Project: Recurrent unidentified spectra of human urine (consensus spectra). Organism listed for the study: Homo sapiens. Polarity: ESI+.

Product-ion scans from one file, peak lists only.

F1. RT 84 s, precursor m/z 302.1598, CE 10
# Mass	I
302.1598	999
243.0862	10
126.0546	10
227.0661	7

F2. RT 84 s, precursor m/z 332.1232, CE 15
# Mass	I
228.0757	999
205.0548	208
214.0601	127
237.0810	89
332.1218	44
182.0338	43
191.0392	32

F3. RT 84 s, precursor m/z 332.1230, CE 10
# Mass	I
228.0757	999
332.1228	418
237.0810	120
309.1022	52
205.0547	49
214.0600	43

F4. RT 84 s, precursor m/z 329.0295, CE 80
# Mass	I
56.9649	999
158.0126	837
140.0020	643
146.9966	150
128.9860	138
121.9915	116
176.0231	76
110.9756	56
116.9663	41
98.9843	32
114.9710	29
70.0652	23
74.9754	22
174.9916	21
90.9478	21

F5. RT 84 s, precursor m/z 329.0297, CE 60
# Mass	I
158.0126	999
140.0020	755
56.9649	284
183.0079	155
121.9915	142
174.9916	107
176.0231	101
146.9967	88
128.9861	85
193.0022	44
201.0185	39
110.9755	37
98.9843	36
229.0129	34
164.9973	31
84.0808	28
156.9811	27
70.0651	26

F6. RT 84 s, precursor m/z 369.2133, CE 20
# Mass	I
369.2134	999
241.1549	29
271.0355	26
352.1866	17
193.0471	11
253.0247	11
229.0134	10
226.1020	10
308.9824	7
281.0083	7
351.1495	7
225.0984	7
254.0969	6
186.0220	6

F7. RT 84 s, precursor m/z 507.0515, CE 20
# Mass	I
386.0332	999
354.0611	320
507.0570	168
404.0438	137
342.0435	62
372.0718	47
310.0711	36

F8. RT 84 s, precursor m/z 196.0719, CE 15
# Mass	I
121.0399	999
196.0722	108

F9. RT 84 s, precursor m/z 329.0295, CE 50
# Mass	I
158.0125	999
140.0020	779
183.0078	524
174.9914	226
229.0132	148
121.9915	137
201.0183	135
56.9649	126
176.0231	102
164.9973	101
211.0024	92
193.0021	91
128.9861	55
146.9966	54
247.0238	48
156.9808	45
84.0808	31
98.9842	28
70.0651	21

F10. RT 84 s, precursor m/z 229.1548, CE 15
# Mass	I
229.1548	999
142.0865	9

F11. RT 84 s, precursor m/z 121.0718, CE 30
# Mass	I
61.0395	999

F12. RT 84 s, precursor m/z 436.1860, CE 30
# Mass	I
146.0260	999
191.0476	364
169.0598	324
184.0707	318
298.1391	280
229.1175	264
288.0643	260
252.1337	235
86.0952	234
246.1442	211
156.0757	205
237.1227	179
306.0747	177
132.1009	174
270.0535	171
212.0910	144
271.0377	140
305.0909	134
174.0211	127
260.0692	119
201.0319	117
120.0102	115
87.0540	102
242.0587	102
282.1443	101
200.1384	92
419.1590	89
167.0441	87

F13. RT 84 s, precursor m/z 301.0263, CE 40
# Mass	I
158.9883	999
212.9989	439
194.9882	143
169.9931	126
170.9771	60
115.9825	44
172.0541	40
201.0099	39
70.0654	35
140.9777	32
152.9666	30
109.0637	26
138.0666	24
125.0237	21

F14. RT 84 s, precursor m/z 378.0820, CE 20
# Mass	I
184.0284	999
244.0610	982
159.0079	796
202.0390	678
177.0184	410
244.0491	332
219.0289	201
184.0393	156
318.0281	122
202.0501	117
254.0337	88
336.0611	52
214.0389	44
178.2265	40
348.0489	36
298.0236	35
98.9760	35
300.0172	31
318.0483	30
291.0279	27
360.0970	22

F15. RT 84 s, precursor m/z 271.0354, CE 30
# Mass	I
182.0242	999
229.0138	440
200.0348	342
183.0082	294
211.0031	252
140.0023	147
247.0244	133
158.0129	112
116.9976	102
164.9976	71
201.0188	69
98.9870	67
135.0081	64
84.0811	58
166.0980	48
229.9732	40
114.0666	39
253.0251	32
225.0301	28
229.1301	25
121.9917	24
142.0503	23
201.9785	21
271.0360	20

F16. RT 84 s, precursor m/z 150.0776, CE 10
# Mass	I
150.0777	999

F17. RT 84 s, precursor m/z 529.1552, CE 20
# Mass	I
469.1229	999
363.0600	440
423.0813	194
381.0704	135
321.0494	135
335.0650	119
307.0700	81
208.0639	74
319.0700	69
339.0578	66
293.0544	53
451.1128	35
233.0080	30
347.0648	28
405.0705	26
361.0809	25

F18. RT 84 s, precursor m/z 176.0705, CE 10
# Mass	I
81.0333	999
176.0707	410
82.0366	24

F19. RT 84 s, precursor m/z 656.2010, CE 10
# Mass	I
656.2004	999
365.1041	31
366.1381	6

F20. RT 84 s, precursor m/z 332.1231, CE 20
# Mass	I
228.0758	999
205.0548	705
214.0601	324
182.0339	310
191.0392	171
237.0811	79
184.0495	51
161.0286	45
196.0495	41
169.0443	31
73.0286	29
146.0232	28
152.0233	26
170.0338	22

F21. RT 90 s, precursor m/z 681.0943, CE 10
# Mass	I
681.0943	999
507.0771	276
360.0248	42
378.0350	35
182.0813	33
378.9958	27
489.0669	26
347.8680	24
637.3581	24
359.0168	24
236.7316	21
182.0674	21
473.6752	21
447.0141	20
634.0632	20
381.1935	20
671.6859	20
80.9196	18
567.9399	18
185.8623	17
186.9772	17
534.7090	17
262.1700	17
456.9885	17
272.8435	17
232.2898	14
620.4156	12
63.9399	10

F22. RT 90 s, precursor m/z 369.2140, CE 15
# Mass	I
369.2137	999
193.0975	24
249.1349	18
325.0414	15
228.9905	12
309.0259	10
154.0839	7
259.0012	6
114.0663	5

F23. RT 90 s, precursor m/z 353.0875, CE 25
# Mass	I
293.0551	999
177.1028	262
311.0658	194
170.9970	187
219.0181	97
144.9813	84
265.0603	83
201.0076	83
292.9760	82
213.0189	80
189.0076	66
231.0295	62
98.9758	50
247.0132	39
247.0502	37
162.9919	34
118.0657	28
310.9865	27
283.0711	25
174.9920	24
187.0284	24
265.0236	24
158.9968	22
248.9811	22
237.0289	21
152.9863	21

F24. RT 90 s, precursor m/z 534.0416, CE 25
# Mass	I
378.0352	999
360.0245	908
342.0140	307
316.0346	254
298.0234	85
274.0238	68
324.0027	66
204.0184	63
387.1519	55
201.0872	39
362.0583	34
258.1088	33
186.0077	27
222.0288	25
254.0338	25
388.1543	25
300.1195	24
334.0452	23
212.0233	22
344.0471	21

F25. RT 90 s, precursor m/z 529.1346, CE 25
# Mass	I
208.0642	999
191.0376	476
119.0165	127
345.0435	81
136.0760	78
382.0066	70
182.0816	68
190.0539	68
400.0168	58
360.0238	45
312.7759	40
449.0323	40
144.8098	39
322.6576	38
362.1350	36
225.7494	36
416.7558	36
159.1344	36
365.9955	35
345.8224	35
212.2140	34
513.3828	34
130.1014	33
100.0713	24
109.9918	21

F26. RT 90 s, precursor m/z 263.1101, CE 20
# Mass	I
263.1102	999
58.0650	8
148.0603	6
220.9692	6
185.0555	5
202.9586	5

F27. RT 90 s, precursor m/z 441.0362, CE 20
# Mass	I
361.0808	999
441.0371	335
379.0913	67
397.0434	42
206.9597	30
361.0107	24
188.9491	23
182.1176	22
343.0447	21

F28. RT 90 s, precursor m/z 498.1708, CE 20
# Mass	I
177.1024	999
178.2286	88
182.0815	59
375.9982	50
322.0782	47
384.0180	40
374.0771	39
304.0673	29
286.0567	27
53.0076	25
175.9146	25
459.1693	24
258.0606	23
54.9259	23
441.1191	22
276.0704	22
333.1697	22
355.0528	21
369.7965	20

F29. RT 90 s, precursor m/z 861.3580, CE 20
# Mass	I
257.1609	999
129.1025	573
488.1622	472
186.1242	401
374.2043	356
258.1093	313
545.1830	293
445.2421	292
417.1257	257
317.1821	214
204.0869	165
470.1512	160
327.0801	157
399.1147	125
288.0829	111
344.0596	108
527.1724	108
262.0916	100
443.2257	99
302.0987	97
755.2612	93
189.0878	82
373.1373	80
187.0710	76
182.0676	76
204.0490	65
648.1819	65
491.2561	64

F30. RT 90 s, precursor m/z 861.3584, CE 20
# Mass	I
257.1610	999
129.1024	584
488.1617	530
186.1239	421
417.1252	345
445.2412	309
258.1083	294
374.2050	262
317.1823	223
545.1840	221
673.2793	157
189.0869	142
470.1526	139
399.1152	127
527.1745	119
288.0826	108
386.2041	106
302.0978	104
373.1374	100
204.0868	98
443.1414	88
443.2249	87
389.1319	75
452.1413	73
748.2500	69
141.0261	69
327.0799	68
471.7205	66

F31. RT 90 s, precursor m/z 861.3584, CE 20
# Mass	I
257.1609	999
129.1024	605
186.1239	374
488.1627	361
374.2037	264
417.1259	237
445.2392	235
258.1081	209
317.1819	205
545.1833	175
204.0866	132
302.0980	129
399.1150	126
189.0869	118
470.1527	114
187.0712	92
288.0827	89
673.2776	88
527.1710	87
366.1394	76
344.0598	73
631.3041	67
373.1342	67
443.2263	65
485.6556	57
755.0929	56
818.1664	55
196.0714	53

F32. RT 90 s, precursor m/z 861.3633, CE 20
# Mass	I
257.1609	999
129.1024	500
186.1237	451
488.1625	398
258.1085	317
545.1816	312
417.1257	269
374.2038	268
445.2412	236
317.1821	175
470.1514	132
302.0984	130
373.1353	124
631.3062	117
443.2260	115
204.0868	114
359.1200	96
187.0713	90
527.1754	70
673.2818	68
399.1146	65
442.1810	58
344.0590	58
630.0139	56
755.1806	55
726.3048	51
503.6828	50
138.1771	50

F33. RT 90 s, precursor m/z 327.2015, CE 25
# Mass	I
89.0593	999
231.1338	658
133.0856	515
152.0702	309
152.1067	240
70.0648	177
206.0479	114
134.0597	98
219.9661	78
72.0802	69
199.0322	66
206.0114	57
177.1119	57
201.9556	45
196.0602	43
86.0594	42
309.1169	39
285.0696	39
283.2627	38
73.0279	35
98.9835	34
87.0435	33
281.1219	32
241.0318	32
152.0315	31
142.0494	31
165.0543	30
174.9908	29

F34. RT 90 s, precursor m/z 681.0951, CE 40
# Mass	I
204.0184	999
316.0347	845
298.0240	534
254.0341	521
186.0078	513
342.0140	463
360.0245	422
230.0341	393
212.0235	391
378.0352	254
274.0239	229
222.0291	213
236.0236	184
160.0285	165
256.0134	140
158.0128	118
142.0179	115
324.0033	113
167.9971	100
314.0186	95
272.0450	94
252.0183	87
228.0182	79
246.0288	77
280.0136	74
140.0024	74
334.0454	73
226.0392	69

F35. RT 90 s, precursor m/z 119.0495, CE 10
# Mass	I
119.0495	999
91.0546	333

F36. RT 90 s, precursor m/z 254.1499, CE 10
# Mass	I
254.1500	999
254.1025	25

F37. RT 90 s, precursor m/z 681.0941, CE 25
# Mass	I
360.0239	999
378.0346	839
342.0134	197
507.0774	148
316.0341	139
298.0234	91
489.0669	74
333.0607	52
324.0029	47
204.0178	41
274.0235	29

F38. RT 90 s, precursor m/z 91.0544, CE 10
# Mass	I
91.0545	999
65.0388	25

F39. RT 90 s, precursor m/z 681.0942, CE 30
# Mass	I
360.0239	999
378.0346	788
342.0133	384
316.0341	341
298.0235	195
204.0179	152
324.0028	96
274.0234	79
254.0336	71
186.0073	70
230.0336	50
333.0607	42
212.0229	39
222.0284	35
256.0128	31
226.0386	28
236.0230	27
507.0772	26
334.0447	25
244.0493	24
332.0289	24
314.0186	22
315.0502	21
270.0284	21

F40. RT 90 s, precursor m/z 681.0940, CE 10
# Mass	I
681.0935	999
507.0769	146
360.0295	25
378.0340	18
489.0668	17
378.9952	6

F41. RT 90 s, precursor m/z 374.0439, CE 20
# Mass	I
332.0225	999
314.0120	447
290.0007	422
350.0331	247
271.9902	200
350.9932	84
147.0766	59
86.0966	38
198.1126	36
261.1194	33
228.1343	27
253.9794	27
308.9712	25
374.0448	23
307.9892	22
308.0115	20

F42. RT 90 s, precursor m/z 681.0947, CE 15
# Mass	I
507.0778	999
681.0945	747
360.0240	443
378.0351	357
489.0671	208
552.0513	71
534.0414	59
577.0839	46
663.0839	42
359.0179	36
333.0607	35
342.0138	24

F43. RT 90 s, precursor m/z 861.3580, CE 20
# Mass	I
257.1611	999
129.1024	474
488.1627	473
186.1239	436
417.1254	298
258.1089	295
545.1841	281
374.2037	267
445.2412	233
317.1820	205
470.1522	156
399.1152	120
302.0985	104
443.2257	101
373.1361	93
527.1742	93
204.0867	86
189.0869	82
631.3056	81
673.2792	80
288.0829	75
187.0713	64
386.2034	63
460.1683	53
389.1305	46
366.1406	46
359.1201	32
452.1422	30

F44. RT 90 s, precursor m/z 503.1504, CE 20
# Mass	I
182.0813	999
182.0674	504
322.0772	201
304.0666	179
276.0716	154
165.0548	141
258.0611	137
286.0559	130
136.0759	62
240.0504	41

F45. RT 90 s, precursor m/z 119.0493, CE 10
# Mass	I
119.0494	999
91.0545	345

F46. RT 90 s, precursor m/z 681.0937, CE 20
# Mass	I
378.0345	999
360.0238	987
507.0773	639
489.0666	229
681.0937	140
342.0132	91
333.0607	72
316.0342	53
552.0512	52
577.0828	50
534.0407	34
471.0558	31
298.0234	30
403.0660	25

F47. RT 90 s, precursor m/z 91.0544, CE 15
# Mass	I
91.0545	999
65.0388	64

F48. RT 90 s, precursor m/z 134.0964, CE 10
# Mass	I
134.0964	999
117.0699	17
97.0284	6

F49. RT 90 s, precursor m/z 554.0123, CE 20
# Mass	I
378.0346	999
360.0240	845
474.0557	568
554.0113	63
375.9963	43
342.0129	41

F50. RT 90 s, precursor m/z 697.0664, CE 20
# Mass	I
375.9971	999
394.0076	331
357.9862	165
523.0505	48
260.0218	44
271.9866	34
313.9962	31
242.0113	28
289.9961	25
332.0049	24
505.0411	22
286.0012	22

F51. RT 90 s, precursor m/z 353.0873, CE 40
# Mass	I
170.9968	999
189.0074	609
219.0181	593
201.0074	484
98.9757	406
144.9811	363
116.9863	356
128.9863	226
213.0186	202
162.9918	185
143.0019	168
265.0598	162
84.9600	160
158.9969	160
231.0294	159
146.9968	155
152.9861	155
293.0548	152
187.0281	147
134.9969	140
110.9757	126
161.0127	120
237.0288	110
168.9811	104
186.9918	94
182.9967	81
163.0296	75
174.9916	70
